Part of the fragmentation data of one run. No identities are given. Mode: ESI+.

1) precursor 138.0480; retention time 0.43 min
[82.041,0.17] [92.026,0.07] [94.040,0.14] [95.045,0.04] [110.035,1.00] [111.040,0.04] [119.035,0.80] [120.021,0.04] [120.038,0.04] [138.048,0.07]

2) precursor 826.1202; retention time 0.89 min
[146.058,0.01] [188.071,0.26] [189.074,0.04] [203.053,0.04] [205.098,0.12] [206.099,0.02] [622.029,1.00] [623.035,0.17] [624.031,0.02] [644.007,0.02]

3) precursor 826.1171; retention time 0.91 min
[146.061,0.01] [188.070,0.26] [189.072,0.03] [203.052,0.04] [205.098,0.15] [206.102,0.02] [622.029,1.00] [623.034,0.18] [624.026,0.02] [644.015,0.02]

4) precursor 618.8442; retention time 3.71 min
[331.954,0.08] [393.972,0.16] [413.977,0.10] [415.973,0.15] [455.986,0.20] [475.993,0.20] [477.989,0.34] [540.005,1.00] [541.007,0.09] [558.019,0.34]

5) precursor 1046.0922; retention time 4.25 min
[169.131,0.19] [197.128,0.26] [316.187,1.00] [317.186,0.15] [822.452,0.33] [822.952,0.29] [831.450,0.15] [831.967,0.13] [879.503,0.14] [1046.091,0.13]

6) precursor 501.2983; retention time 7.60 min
[120.968,0.06] [195.003,0.12] [341.305,0.36] [342.306,0.05] [361.273,0.09] [443.253,0.14] [461.266,1.00] [462.270,0.14] [477.230,0.15] [495.246,0.07]

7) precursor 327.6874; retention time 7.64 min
[104.107,0.58] [112.994,0.25] [131.002,0.51] [149.012,0.23] [184.075,1.00] [198.968,0.37] [216.978,0.27] [256.003,0.18] [296.055,0.19] [314.070,0.19]

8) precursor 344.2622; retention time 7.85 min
[109.099,0.08] [116.053,0.08] [240.270,1.00] [241.271,0.18] [255.213,0.18] [283.266,0.10] [298.259,0.48] [299.258,0.14] [327.232,0.11] [344.262,0.69]

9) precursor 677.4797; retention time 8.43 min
[133.087,0.01] [184.074,0.15] [185.077,0.02] [677.480,1.00]

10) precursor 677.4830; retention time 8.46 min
[133.087,0.04] [184.040,0.09] [184.074,1.00] [185.076,0.09] [353.268,0.06] [495.402,0.08] [496.417,0.04] [677.482,0.80]

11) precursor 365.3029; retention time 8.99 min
[86.096,0.05] [124.999,0.09] [184.074,1.00] [185.074,0.06] [264.266,0.76] [265.271,0.16] [284.295,0.05] [365.304,0.04]

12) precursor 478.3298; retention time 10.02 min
[86.100,0.25] [339.292,0.54] [475.429,0.40] [476.310,0.25] [478.332,1.00]

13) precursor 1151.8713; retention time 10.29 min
[146.982,0.10] [184.074,1.00] [599.501,0.07] [723.496,0.21] [760.587,0.55] [761.588,0.22] [762.591,0.08] [782.569,0.79] [783.570,0.27] [784.571,0.10]

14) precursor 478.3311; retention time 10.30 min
[192.048,0.47] [193.052,0.07] [253.045,0.07] [337.276,0.06] [339.292,0.10] [458.347,0.98] [459.348,0.24] [460.342,0.09] [476.357,1.00] [478.338,0.20]

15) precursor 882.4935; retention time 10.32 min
[184.073,0.12] [303.984,0.04] [305.981,1.00] [306.979,0.14] [341.309,0.05] [577.523,0.05] [578.525,0.03] [627.536,0.11] [880.509,0.04] [882.493,0.49]

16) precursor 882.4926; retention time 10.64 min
[184.074,0.24] [279.269,0.14] [303.986,0.10] [305.980,1.00] [306.980,0.14] [307.985,0.08] [577.515,0.04] [607.508,0.16] [608.513,0.06] [882.490,0.53]

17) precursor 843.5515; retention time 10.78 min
[533.324,0.13] [575.505,0.14] [591.382,0.07] [599.500,0.08] [782.567,0.11] [783.572,0.08] [841.579,0.15] [841.683,0.14] [841.916,0.17] [843.555,1.00]

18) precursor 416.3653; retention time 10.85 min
[123.083,0.03] [150.066,0.19] [151.075,1.00] [152.079,0.16] [164.083,0.03] [177.091,0.05] [191.107,0.15] [192.111,0.02] [205.124,0.03] [416.366,0.32]

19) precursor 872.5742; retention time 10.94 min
[184.072,0.05] [296.048,0.06] [475.285,0.08] [601.518,0.12] [602.524,0.05] [649.419,0.06] [707.449,0.05] [765.491,0.06] [870.090,0.05] [872.577,1.00]

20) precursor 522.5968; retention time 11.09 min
[184.075,0.04] [190.903,0.02] [238.252,0.02] [250.253,0.08] [264.266,0.07] [268.265,0.01] [270.319,0.05] [381.329,0.02] [520.582,0.11] [522.598,1.00]

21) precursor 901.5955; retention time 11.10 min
[157.124,0.04] [200.119,0.05] [296.052,0.09] [475.281,0.05] [533.329,0.07] [649.407,0.06] [707.458,0.05] [765.495,0.07] [899.114,0.03] [901.598,1.00]

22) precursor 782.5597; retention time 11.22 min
[146.981,0.74] [184.073,1.00] [467.307,0.14] [577.522,0.31] [578.529,0.15] [599.502,0.40] [600.506,0.16] [723.492,0.41] [724.498,0.21] [782.567,0.90]

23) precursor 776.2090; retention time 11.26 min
[175.132,0.16] [184.073,1.00] [380.247,0.22] [409.266,0.38] [438.289,0.39] [467.310,0.34] [496.327,0.37] [554.373,0.17] [583.395,0.18] [737.496,0.16]

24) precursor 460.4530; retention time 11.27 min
[292.298,0.15] [293.304,0.07] [294.277,0.07] [296.301,0.06] [308.305,0.06] [309.300,0.06] [310.314,0.05] [457.342,0.05] [460.453,1.00]

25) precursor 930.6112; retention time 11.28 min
[87.044,0.04] [184.075,0.13] [305.979,0.06] [417.244,0.05] [475.287,0.05] [650.422,0.05] [760.586,0.07] [765.501,0.04] [823.539,0.05] [930.619,1.00]

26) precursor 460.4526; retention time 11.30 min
[81.070,0.06] [115.966,0.05] [280.296,0.07] [292.295,0.13] [293.306,0.06] [294.282,0.08] [309.297,0.06] [346.347,0.05] [442.442,0.05] [460.453,1.00]

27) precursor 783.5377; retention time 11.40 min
[146.981,0.29] [184.073,0.60] [409.265,0.08] [467.309,0.09] [496.329,0.08] [577.522,0.08] [599.499,0.14] [723.494,0.18] [724.500,0.08] [783.539,1.00]

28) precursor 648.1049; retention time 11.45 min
[252.266,0.08] [264.269,1.00] [265.272,0.14] [282.278,0.22] [283.282,0.03] [337.112,0.03] [368.388,0.03] [632.638,0.12] [648.104,0.53]

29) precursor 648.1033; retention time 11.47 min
[252.268,0.13] [264.270,1.00] [265.273,0.13] [282.278,0.22] [337.106,0.03] [447.286,0.03] [632.076,0.04] [632.634,0.10] [633.643,0.03] [648.104,0.62]

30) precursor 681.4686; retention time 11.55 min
[90.974,0.04] [613.481,1.00] [614.482,0.47] [615.490,0.12] [677.952,0.05] [678.213,0.04]

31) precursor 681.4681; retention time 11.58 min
[365.144,0.06] [613.480,1.00] [614.487,0.44] [615.490,0.12] [677.965,0.05] [679.476,0.06]

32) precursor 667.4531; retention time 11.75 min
[175.132,0.07] [380.246,0.05] [438.290,0.05] [496.269,0.12] [552.333,0.10] [608.405,0.06] [664.458,0.06] [664.559,0.12] [665.569,0.08] [667.451,1.00]

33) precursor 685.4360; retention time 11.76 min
[496.273,0.01] [685.436,1.00]

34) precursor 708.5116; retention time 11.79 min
[495.268,0.65] [496.270,0.21] [551.328,0.93] [552.331,0.30] [607.392,1.00] [608.395,0.42] [609.400,0.08] [663.454,0.95] [664.458,0.45] [665.460,0.11]

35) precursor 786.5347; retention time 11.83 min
[124.087,1.00] [125.082,0.19] [146.980,0.25] [184.073,0.44] [607.392,0.14] [724.498,0.16] [783.557,0.22] [783.873,0.16] [784.204,0.14] [784.561,0.13]

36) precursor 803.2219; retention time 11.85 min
[409.267,0.05] [438.292,0.05] [467.310,0.07] [496.327,0.04] [496.831,0.04] [525.342,0.04] [583.395,0.04] [621.414,0.03] [679.462,0.03] [803.221,1.00]

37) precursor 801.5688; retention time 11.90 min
[117.091,0.43] [380.244,0.45] [409.267,1.00] [438.292,0.83] [467.311,0.57] [496.329,0.91] [525.357,0.64] [525.852,0.56] [554.376,0.64] [679.466,0.51]

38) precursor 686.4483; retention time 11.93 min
[90.977,0.04] [365.710,0.04] [409.274,0.04] [423.263,0.04] [475.286,0.05] [615.497,0.40] [616.498,0.17] [621.413,0.05] [670.783,0.09] [686.448,1.00]

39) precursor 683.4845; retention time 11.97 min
[447.295,0.02] [467.307,0.03] [495.268,0.02] [615.496,1.00] [616.422,0.02] [616.500,0.38] [617.507,0.10] [663.450,0.02] [671.107,0.02]

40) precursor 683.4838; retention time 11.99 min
[90.973,0.03] [468.322,0.02] [615.497,1.00] [616.501,0.47] [617.502,0.08] [670.788,0.02]

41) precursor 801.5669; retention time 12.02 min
[186.124,0.50] [380.247,0.63] [409.267,0.49] [438.287,1.00] [467.304,0.62] [496.335,0.99] [525.352,0.76] [554.378,0.55] [737.508,0.49] [799.477,0.53]

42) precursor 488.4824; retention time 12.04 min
[95.086,0.04] [121.103,0.04] [135.122,0.04] [284.293,0.06] [308.329,0.06] [320.334,0.08] [360.358,0.04] [486.503,0.10] [488.483,1.00]

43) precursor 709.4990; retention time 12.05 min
[641.514,1.00] [642.517,0.37] [643.523,0.11] [705.804,0.03] [706.129,0.04]

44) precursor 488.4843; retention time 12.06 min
[162.130,0.03] [308.330,0.08] [309.339,0.03] [320.333,0.11] [336.329,0.08] [338.341,0.04] [388.401,0.04] [471.490,0.04] [486.496,0.10] [488.485,1.00]

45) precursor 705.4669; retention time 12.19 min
[423.267,0.08] [475.283,0.07] [533.323,0.09] [640.566,0.24] [641.516,0.59] [641.581,0.08] [642.517,0.16] [703.222,0.12] [703.473,0.12] [705.465,1.00]

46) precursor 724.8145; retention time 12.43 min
[184.073,0.07] [200.119,0.07] [452.283,0.06] [685.434,0.17] [710.142,0.06] [724.811,1.00]

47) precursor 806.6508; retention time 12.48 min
[146.983,0.03] [184.074,0.03] [264.271,0.05] [749.513,0.02] [802.885,0.13] [803.219,0.19] [803.554,0.13] [803.885,0.09] [804.230,0.04] [806.649,1.00]

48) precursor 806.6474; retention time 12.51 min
[146.981,0.08] [184.072,0.06] [625.514,0.04] [749.518,0.08] [802.882,0.18] [803.219,0.37] [803.554,0.29] [803.887,0.14] [804.221,0.08] [806.651,1.00]

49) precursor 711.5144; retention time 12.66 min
[90.976,0.04] [643.528,1.00] [644.532,0.49] [645.537,0.14]

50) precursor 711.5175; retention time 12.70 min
[90.976,0.05] [327.226,0.05] [643.527,1.00] [644.533,0.53] [645.534,0.12]

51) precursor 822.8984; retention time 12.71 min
[184.075,0.06] [380.246,0.04] [438.291,0.04] [438.790,0.04] [467.310,0.08] [496.831,0.05] [525.354,0.07] [554.371,0.07] [583.897,0.04] [822.904,1.00]

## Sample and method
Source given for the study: food metagenome
Acquired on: maXis
Method: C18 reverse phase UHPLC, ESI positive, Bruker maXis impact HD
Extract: ethanol-water (19:1)
Setting: solid material, frozen
Material: Chicken_ground
Title: GFOP - Food - Beverage - Data set 1
Repository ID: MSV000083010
